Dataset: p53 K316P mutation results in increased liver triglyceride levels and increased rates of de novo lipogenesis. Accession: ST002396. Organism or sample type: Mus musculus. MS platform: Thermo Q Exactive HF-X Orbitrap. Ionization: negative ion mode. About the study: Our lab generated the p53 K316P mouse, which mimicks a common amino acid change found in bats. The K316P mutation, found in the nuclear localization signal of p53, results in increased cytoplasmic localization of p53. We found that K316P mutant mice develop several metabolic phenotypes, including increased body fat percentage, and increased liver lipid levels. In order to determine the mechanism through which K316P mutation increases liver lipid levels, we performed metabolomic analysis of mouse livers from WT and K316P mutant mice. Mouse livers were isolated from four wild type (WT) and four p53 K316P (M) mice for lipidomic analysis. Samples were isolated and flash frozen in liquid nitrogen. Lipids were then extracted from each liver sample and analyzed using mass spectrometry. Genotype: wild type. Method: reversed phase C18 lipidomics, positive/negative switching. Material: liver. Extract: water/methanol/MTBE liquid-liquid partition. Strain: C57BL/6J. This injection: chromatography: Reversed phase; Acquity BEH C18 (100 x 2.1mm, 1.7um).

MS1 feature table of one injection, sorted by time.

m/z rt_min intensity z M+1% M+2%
1638.169 10.05 4.8e6 1 78 37
1531.088 10.05 3.8e6 1 59 -
896.564 10.05 2.3e6 1 47 -
828.578 10.07 2.8e8 1 48 14
768.556 10.07 9.6e7 1 48 14
854.593 10.07 3.8e7 1 52 14
746.514 10.07 3.0e7 - - -
1498.086 10.07 2.8e7 1 89 45
749.582 10.07 3.6e6 1 55 -
837.547 10.07 2.9e6 1 42 -
689.561 10.07 2.7e6 1 47 -
1454.024 10.07 1.6e6 1 98 -
829.002 10.07 1.5e6 - - -
810.943 10.07 1.2e6 - - -
714.509 10.09 3.1e8 1 44 11
1525.105 10.09 1.6e7 1 48 11
794.572 10.09 1.2e7 1 45 13
1430.024 10.09 1.0e7 1 84 49
776.523 10.09 9.6e6 1 56 -
772.530 10.09 9.4e6 - - -
797.606 10.09 5.3e6 1 53 -
1472.072 10.09 3.6e6 1 120 48
1551.119 10.09 2.9e6 - - -
714.850 10.09 1.9e6 - - -
1624.159 10.09 1.9e6 - - -
737.584 10.09 1.8e6 - - -
740.525 10.11 2.6e8 1 44 -
840.577 10.11 3.2e7 1 49 15
1456.040 10.11 1.4e7 1 106 47
780.556 10.11 1.0e7 1 50 18
575.539 10.11 7.7e6 1 33 -
529.534 10.11 5.8e6 1 36 -
782.497 10.11 4.0e6 1 57 -
1536.102 10.11 4.0e6 1 99 -
1510.089 10.11 3.2e6 1 113 73
279.233 10.11 3.0e6 - - -
866.593 10.11 2.0e6 - - -
1554.065 10.11 1.6e6 - - -
1489.048 10.11 1.5e6 - - -
773.535 10.13 3.2e7 1 45 15
